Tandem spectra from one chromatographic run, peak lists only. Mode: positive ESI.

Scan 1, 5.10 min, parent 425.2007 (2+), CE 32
60.045; 100
70.066; 18
74.060; 22
84.045; 24
86.097; 64
105.066; 34
110.072; 44
157.059; 18
171.076; 17
203.067; 45
288.203; 17
304.162; 18
364.167; 33
381.686; 19
407.195; 19
416.197; 28
417.246; 50
425.201; 41
546.291; 73
547.286; 16
580.254; 17
647.344; 28

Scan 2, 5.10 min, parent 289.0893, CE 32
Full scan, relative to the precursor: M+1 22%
84.081; 2
85.066; 2
131.049; 4
231.085; 8
243.079; 3
289.089; 100

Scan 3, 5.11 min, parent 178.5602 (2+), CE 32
72.937; 33
74.953; 13
84.960; 100
88.022; 31
90.948; 33
102.970; 15
104.964; 35
104.984; 12
105.935; 13
115.007; 12
116.964; 18
118.943; 36
127.957; 20
132.082; 31
132.959; 46
132.980; 22
133.016; 25
136.953; 19
145.968; 35
150.970; 17
161.012; 80
163.977; 21

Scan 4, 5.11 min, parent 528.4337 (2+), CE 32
84.044; 67
84.081; 56
86.096; 59
101.071; 28
102.055; 24
110.071; 100
129.102; 60
130.050; 37
136.076; 48
147.077; 51
197.131; 35
215.140; 35
524.867; 32
525.065; 50
525.263; 33
525.467; 17
575.031; 29
575.279; 42
575.529; 24
599.804; 19
600.047; 29
600.297; 23

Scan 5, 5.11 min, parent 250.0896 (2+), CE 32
50.506; 25
76.222; 23
105.034; 26
205.987; 29
218.978; 31
227.087; 100
232.077; 54
250.089; 35
295.620; 29

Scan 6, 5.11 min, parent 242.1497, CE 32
55.935; 6
86.097; 4
165.901; 4
168.927; 3
183.912; 100
184.916; 3
185.928; 5
196.921; 13
197.128; 4
201.922; 34
201.962; 3
203.939; 8
209.931; 2
211.908; 3
213.924; 6
214.930; 4
219.934; 7
225.125; 5
227.939; 37
228.021; 3
229.917; 8
230.003; 3

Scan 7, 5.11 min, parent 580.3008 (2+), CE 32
84.044; 58
84.081; 39
86.097; 27
101.071; 24
102.055; 48
110.071; 36
129.102; 100
130.050; 34
140.071; 36
147.077; 46
184.107; 24
226.119; 41
241.080; 22
243.145; 23
259.093; 23
275.171; 29
460.251; 47
471.169; 31
559.321; 25
571.296; 87
571.795; 51
580.301; 43

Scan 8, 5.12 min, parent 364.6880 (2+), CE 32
63.638; 18
64.210; 21
70.066; 100
84.081; 23
86.096; 22
116.072; 24
127.832; 24
136.077; 27
188.645; 18
284.602; 25
471.905; 20
713.577; 23

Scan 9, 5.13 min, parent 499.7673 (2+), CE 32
70.065; 17
84.044; 21
84.081; 40
86.097; 100
110.071; 49
116.071; 89
129.103; 44
130.087; 11
147.113; 9
225.098; 22
254.123; 12
271.146; 13
322.143; 9
354.144; 10
428.238; 10
612.292; 9
628.306; 21
643.279; 50
644.280; 14
741.379; 9
756.365; 12
883.480; 16

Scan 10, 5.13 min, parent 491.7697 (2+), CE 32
70.065; 17
84.045; 4
84.081; 20
86.096; 15
116.071; 100
117.075; 4
129.102; 45
152.143; 4
186.088; 5
195.113; 4
222.124; 5
229.155; 7
240.134; 11
411.729; 5
420.240; 16
420.742; 5
425.726; 7
434.239; 12
491.770; 42
754.386; 6
867.470; 17
868.473; 6

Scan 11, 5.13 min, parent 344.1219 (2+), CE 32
88.039; 94
110.071; 98
130.065; 100
132.081; 11
146.060; 14
159.092; 64
170.060; 17
185.055; 17
188.071; 59
206.092; 16
235.082; 12
253.093; 48
282.595; 17
296.593; 12
303.601; 18
305.599; 25
312.114; 19
321.120; 48
321.620; 14
350.109; 12
368.118; 19
483.148; 12

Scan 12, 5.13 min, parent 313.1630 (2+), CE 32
60.045; 13
70.029; 48
74.024; 9
84.081; 34
86.096; 32
91.054; 10
119.049; 10
129.102; 93
136.076; 100
165.055; 42
171.113; 10
182.081; 67
198.124; 18
201.123; 14
226.118; 21
244.129; 19
269.113; 24
299.061; 28
313.162; 11
347.230; 13
444.246; 9
510.292; 19

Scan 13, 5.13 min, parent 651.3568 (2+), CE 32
101.071; 36
102.055; 29
110.072; 69
129.102; 62
130.050; 35
136.076; 31
140.070; 25
147.076; 34
185.165; 100
203.102; 19
213.160; 28
231.097; 20
727.876; 18
728.063; 18
751.095; 19
755.342; 51
755.599; 63
755.853; 31
756.100; 17
759.848; 21
779.356; 21
779.681; 21

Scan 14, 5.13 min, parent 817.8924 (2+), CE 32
126.056; 19
129.103; 51
130.051; 33
136.077; 27
140.070; 19
147.076; 30
185.164; 100
195.082; 23
213.161; 45
231.099; 28
310.140; 25
369.145; 23
803.124; 19
807.387; 27
808.893; 25
809.628; 36
813.375; 40
813.630; 65
813.884; 66
814.143; 55
814.401; 36
977.107; 21

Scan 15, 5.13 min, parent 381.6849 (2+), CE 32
70.029; 21
70.065; 40
72.081; 27
84.081; 46
86.097; 100
110.071; 74
120.081; 22
129.103; 49
136.075; 23
144.065; 25
166.087; 30
173.130; 31
182.081; 26
199.020; 19
201.124; 90
215.585; 26
217.082; 38
253.118; 38
269.116; 45
417.247; 24
457.249; 23
726.727; 21

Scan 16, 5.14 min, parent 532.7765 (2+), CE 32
74.060; 13
84.044; 49
84.081; 58
86.097; 89
101.072; 27
102.055; 26
110.071; 100
129.102; 67
130.051; 22
136.077; 29
147.077; 22
155.119; 20
185.165; 27
195.084; 13
201.123; 17
209.093; 22
215.709; 11
252.133; 18
253.122; 16
270.145; 21
383.223; 13
488.275; 29

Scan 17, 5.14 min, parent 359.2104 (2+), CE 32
74.060; 54
84.045; 65
84.081; 87
86.096; 56
91.767; 42
101.137; 43
103.575; 54
110.072; 100
129.102; 86
272.182; 59
313.057; 78

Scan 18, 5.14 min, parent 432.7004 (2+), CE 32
70.029; 2
84.045; 2
86.096; 37
88.040; 5
90.055; 5
110.071; 8
124.040; 4
129.103; 5
136.076; 2
145.062; 3
155.118; 6
159.077; 5
170.045; 7
183.113; 10
184.097; 4
187.072; 11
201.081; 4
201.123; 100
205.082; 56
229.119; 36
326.134; 3
344.144; 26

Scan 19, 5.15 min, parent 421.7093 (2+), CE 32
70.065; 37
84.044; 15
84.081; 23
86.096; 17
110.071; 19
110.096; 7
113.071; 12
116.071; 24
129.068; 9
129.103; 35
136.075; 8
141.066; 10
181.097; 7
182.085; 7
213.123; 38
214.128; 10
240.099; 6
390.725; 7
399.236; 100
399.734; 44
400.231; 7
442.275; 14

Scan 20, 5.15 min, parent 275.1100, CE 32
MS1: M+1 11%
217.104; 6
275.110; 100

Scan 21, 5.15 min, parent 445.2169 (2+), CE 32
70.029; 27
72.081; 100
84.045; 48
84.081; 35
86.097; 16
101.071; 18
110.072; 18
118.086; 25
129.102; 88
130.050; 24
145.062; 19
173.056; 13
226.119; 29
233.115; 14
239.151; 21
240.132; 22
355.162; 17
361.207; 24
380.698; 32
445.218; 51
472.243; 18
489.263; 22

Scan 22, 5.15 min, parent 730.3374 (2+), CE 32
101.071; 17
110.072; 100
129.102; 47
130.050; 35
147.077; 49
156.076; 23
161.093; 29
173.128; 19
185.165; 27
189.088; 36
209.102; 14
260.159; 18
266.124; 16
284.162; 27
657.306; 33
657.810; 15
677.340; 22
721.349; 14
721.837; 14
860.429; 16
903.131; 16
936.492; 25

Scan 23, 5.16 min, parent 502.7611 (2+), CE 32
70.065; 19
72.081; 11
84.045; 12
84.081; 15
86.096; 35
110.072; 27
116.071; 36
129.102; 32
130.050; 11
136.076; 8
147.077; 13
185.165; 11
431.229; 11
431.730; 6
445.230; 13
445.732; 5
502.761; 100
575.043; 8
575.293; 10
575.536; 8
599.806; 5
861.459; 7

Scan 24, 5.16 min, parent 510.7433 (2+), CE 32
84.044; 6
84.081; 10
86.096; 4
101.071; 4
110.071; 7
129.103; 11
367.668; 4
382.672; 4
396.667; 11
405.674; 4
424.208; 4
430.209; 4
439.214; 12
453.210; 5
453.711; 4
462.218; 16
462.720; 8
495.740; 4
501.734; 7
502.241; 5
510.744; 100
645.344; 6

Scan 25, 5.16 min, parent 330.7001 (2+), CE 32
70.065; 25
72.081; 92
74.060; 59
84.044; 21
84.081; 31
86.096; 29
90.055; 68
98.985; 19
116.054; 15
129.102; 100
185.167; 14
187.108; 23
188.129; 57
203.103; 19
240.135; 14
272.180; 42
272.681; 27
330.699; 15
454.265; 21
466.876; 13
472.275; 25
611.663; 14

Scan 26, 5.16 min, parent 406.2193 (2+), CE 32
84.081; 5
86.096; 39
88.039; 7
110.071; 51
129.102; 6
141.102; 9
147.113; 5
156.077; 9
156.103; 7
183.113; 8
201.123; 100
202.127; 7
229.118; 11
251.151; 4
266.161; 8
284.172; 12
348.706; 5
406.220; 10
437.214; 4
468.294; 4
583.320; 20
584.324; 5

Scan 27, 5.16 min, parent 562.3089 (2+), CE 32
83.060; 8
84.045; 57
84.081; 69
86.097; 75
101.071; 19
102.055; 22
110.071; 100
129.066; 8
129.102; 53
130.050; 18
136.075; 16
140.070; 9
141.067; 9
147.078; 16
185.165; 29
195.083; 9
201.123; 14
225.098; 9
231.099; 7
553.783; 13
554.266; 9
610.308; 7

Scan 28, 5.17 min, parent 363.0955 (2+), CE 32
52.103; 28
84.044; 70
84.081; 63
86.096; 29
110.073; 44
113.790; 34
117.857; 29
118.580; 26
129.102; 100
130.065; 55
322.181; 32
683.395; 34

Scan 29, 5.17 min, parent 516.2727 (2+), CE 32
72.081; 18
84.044; 36
84.081; 30
86.097; 25
101.071; 16
102.055; 42
129.102; 61
130.086; 15
140.070; 31
147.113; 22
184.109; 16
185.092; 18
213.088; 15
226.119; 21
259.093; 17
261.156; 21
332.192; 43
431.262; 23
471.173; 20
507.267; 100
507.767; 47
544.344; 15

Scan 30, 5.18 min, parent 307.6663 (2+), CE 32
70.065; 100
71.069; 3
86.096; 5
88.039; 12
219.610; 9
226.133; 2
228.122; 3
229.157; 12
243.160; 3
255.109; 20
271.147; 2
272.135; 17
273.142; 2
284.664; 2
299.149; 3
341.157; 4
358.182; 11
369.152; 2
386.178; 71
386.293; 3
387.181; 10
510.270; 4

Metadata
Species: Homo sapiens
Instrument: Thermo Q Exactive HF-X Orbitrap
Preparation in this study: Seminal plasma (50 µL) extracted with methanol containing tryptophan-d5, dried, reconstituted in water-methanol; reversed-phase UPLC HSS T3 C18, Q Exactive HF-X Orbitrap.
Clinical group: normal semen quality
Birth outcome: Live birth
Material: seminal plasma
Run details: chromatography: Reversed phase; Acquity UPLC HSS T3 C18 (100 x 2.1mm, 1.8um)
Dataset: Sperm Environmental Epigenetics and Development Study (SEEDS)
